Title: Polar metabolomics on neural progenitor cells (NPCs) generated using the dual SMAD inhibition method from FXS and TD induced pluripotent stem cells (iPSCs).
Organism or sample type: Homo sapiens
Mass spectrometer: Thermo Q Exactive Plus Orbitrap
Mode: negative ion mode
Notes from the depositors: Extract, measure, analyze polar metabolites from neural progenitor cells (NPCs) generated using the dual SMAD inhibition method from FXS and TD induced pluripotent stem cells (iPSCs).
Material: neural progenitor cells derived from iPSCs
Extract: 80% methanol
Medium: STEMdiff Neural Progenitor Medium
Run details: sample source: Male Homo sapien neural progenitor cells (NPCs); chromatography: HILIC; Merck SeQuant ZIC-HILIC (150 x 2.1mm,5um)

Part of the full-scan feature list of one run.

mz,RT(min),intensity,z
153.041,7.69,1.6e5,-
122.054,7.69,1.6e5,-
131.043,7.69,1.6e5,-
366.057,7.69,1.5e5,-
198.038,7.71,3.0e5,-
180.077,7.71,2.3e5,-
109.003,7.71,1.9e5,-
192.077,7.71,1.4e5,-
76.003,7.73,3.5e5,-
115.014,7.73,2.6e5,-
176.082,7.73,2.6e5,-
94.040,7.73,1.8e5,-
213.078,7.73,1.8e5,-
141.066,7.73,1.3e5,-
144.019,7.73,1.3e5,-
146.060,7.73,1.3e5,-
137.071,7.73,1.2e5,-
160.061,7.76,8.9e5,-
172.070,7.76,1.6e5,-
76.987,7.76,1.6e5,-
147.055,7.76,1.6e5,-
108.032,7.76,1.3e5,-
188.082,7.76,1.2e5,-
211.001,7.78,3.0e5,-
178.006,7.78,1.7e5,-
259.091,7.79,3.1e5,-
306.100,7.79,2.2e5,-
74.023,7.80,1.1e6,-
193.065,7.80,7.4e5,-
176.009,7.80,4.9e5,-
293.010,7.80,4.3e5,1
72.008,7.80,2.0e5,-
200.053,7.80,1.8e5,-
185.111,7.80,1.5e5,-
122.032,7.80,1.3e5,-
277.033,7.80,1.3e5,-
299.025,7.81,2.5e5,-
686.101,7.81,2.4e5,1
349.072,7.81,1.3e5,-
383.100,7.83,8.9e5,1
382.104,7.83,2.2e5,-
115.029,7.83,1.6e5,-
182.046,7.83,1.5e5,-
122.071,7.83,1.4e5,-
377.002,7.83,1.9e5,1
347.075,7.85,3.5e5,-
271.103,7.85,2.8e5,1
189.041,7.85,1.5e5,-
153.066,7.85,1.3e5,-
331.555,7.86,1.5e5,-
188.020,7.88,4.4e5,-
211.083,7.88,2.4e5,-
212.065,7.88,2.2e5,-
353.090,7.88,2.2e5,1
357.142,7.88,2.1e5,1
143.070,7.88,2.0e5,-
224.065,7.88,1.8e5,-
141.979,7.88,1.7e5,-
190.017,7.88,1.4e5,-
310.078,7.88,1.4e5,-
124.039,7.90,1.4e5,-
185.154,7.90,1.2e5,-
318.096,7.92,9.5e5,1
283.114,7.92,5.8e5,1
292.073,7.92,2.3e5,-
463.094,7.92,1.3e5,-
387.165,7.93,5.3e5,1
310.126,7.95,7.8e5,-
242.080,7.95,4.2e5,-
197.021,7.95,4.1e5,-
117.020,7.95,2.4e5,-
78.958,7.95,2.2e5,-
328.117,7.95,1.8e5,-
282.065,7.95,1.5e5,-
182.963,7.95,1.5e5,-
164.071,7.95,1.4e5,-
192.988,7.95,1.4e5,-
169.097,7.95,1.3e5,-
256.096,7.95,4.9e5,1
176.063,7.97,2.4e5,-
433.160,7.97,2.4e5,1
107.037,7.97,2.1e5,-
103.998,7.97,2.0e5,-
126.018,7.97,1.6e5,-
96.044,7.97,1.4e5,-
149.082,7.97,1.3e5,-
329.108,7.97,4.1e5,1
83.012,7.99,2.4e5,-
234.015,7.99,2.1e5,-
351.090,7.99,1.9e5,-
445.083,7.99,1.7e5,-
382.551,7.99,1.5e5,-
84.019,7.99,1.3e5,-
249.150,7.99,1.2e5,-
205.052,7.99,1.2e5,-
397.083,8.00,2.1e5,-
179.055,8.02,1.0e6,-
71.012,8.02,9.6e5,-
198.038,8.02,6.4e5,-
375.102,8.02,5.8e5,1
85.028,8.02,5.1e5,-
547.169,8.02,3.6e5,1
279.034,8.02,3.1e5,-
119.034,8.02,3.0e5,-
143.034,8.02,2.8e5,-
72.992,8.02,2.0e5,-
378.102,8.02,1.9e5,1
159.042,8.02,1.8e5,-
359.120,8.02,1.5e5,-
356.120,8.02,1.4e5,-
217.037,8.02,1.3e5,-
280.030,8.02,1.1e6,1
358.008,8.02,7.3e5,1
442.084,8.02,1.5e5,1
369.110,8.02,1.3e5,-
495.165,8.02,1.2e5,-
361.106,8.02,1.2e5,-
177.053,8.04,2.1e5,-
434.098,8.04,1.9e5,1
357.012,8.04,1.9e5,-
353.121,8.04,1.7e5,-
140.034,8.04,1.7e5,-
125.023,8.04,1.5e5,-
398.076,8.05,1.8e5,1
187.072,8.06,4.2e5,-
176.049,8.06,3.4e5,-
156.066,8.06,3.0e5,-
484.179,8.06,1.9e5,1
112.076,8.06,1.7e5,-
206.030,8.06,1.3e5,-
293.028,8.06,1.3e5,-
344.108,8.07,3.6e5,1
366.091,8.07,1.9e5,1
200.056,8.09,1.0e6,-
288.076,8.09,8.7e5,1
231.098,8.09,6.1e5,1
368.084,8.09,2.8e5,1
242.991,8.09,2.5e5,-
262.051,8.09,2.5e5,-
239.064,8.09,1.6e5,-
344.095,8.09,1.3e5,-
239.014,8.11,2.7e5,-
150.022,8.11,2.4e5,-
362.078,8.13,9.0e5,-
241.012,8.13,3.3e5,-
319.027,8.13,2.9e5,1
203.020,8.13,2.4e5,-
213.078,8.13,2.2e5,-
215.093,8.13,1.9e5,-
134.864,8.13,1.7e5,-
359.078,8.13,1.7e5,-
365.135,8.13,1.6e5,1
254.015,8.13,1.3e5,-
432.129,8.13,1.2e5,-
270.066,8.14,9.9e5,1
360.074,8.14,5.1e5,1
87.044,8.16,5.9e5,-
174.949,8.16,2.8e5,-
830.154,8.16,2.3e5,-
444.115,8.16,2.0e5,-
105.018,8.16,1.9e5,-
259.057,8.16,1.8e5,-
457.168,8.16,1.7e5,1
236.023,8.16,1.6e5,-
73.568,8.16,1.2e5,-
337.089,8.16,6.8e5,1
146.058,8.18,6.5e5,-
131.045,8.18,4.1e5,-
165.018,8.18,3.3e5,-
84.044,8.18,2.6e5,-
84.027,8.18,2.5e5,-
771.123,8.18,2.5e5,-
291.131,8.18,2.4e5,-
236.078,8.18,1.9e5,-
234.991,8.18,1.9e5,-
394.099,8.19,1.7e5,-
446.098,8.19,1.5e5,-
374.054,8.19,1.2e5,-
253.002,8.21,5.5e5,-
101.071,8.21,3.9e5,-
282.029,8.21,3.7e5,-
257.078,8.21,3.4e5,1
838.135,8.21,3.2e5,-
112.987,8.21,3.2e5,-
391.033,8.21,2.8e5,1
190.035,8.21,2.3e5,-
422.121,8.21,2.2e5,1
214.035,8.21,1.9e5,-
176.156,8.21,1.9e5,-
437.020,8.21,1.9e5,-
209.030,8.21,1.6e5,-
375.038,8.21,7.5e5,-
365.036,8.21,5.9e5,1
189.003,8.23,8.1e5,-
300.040,8.23,5.9e5,1
225.089,8.23,4.8e5,-
201.021,8.23,3.5e5,-
292.059,8.23,2.8e5,-
242.105,8.23,2.6e5,-
357.027,8.23,2.5e5,-
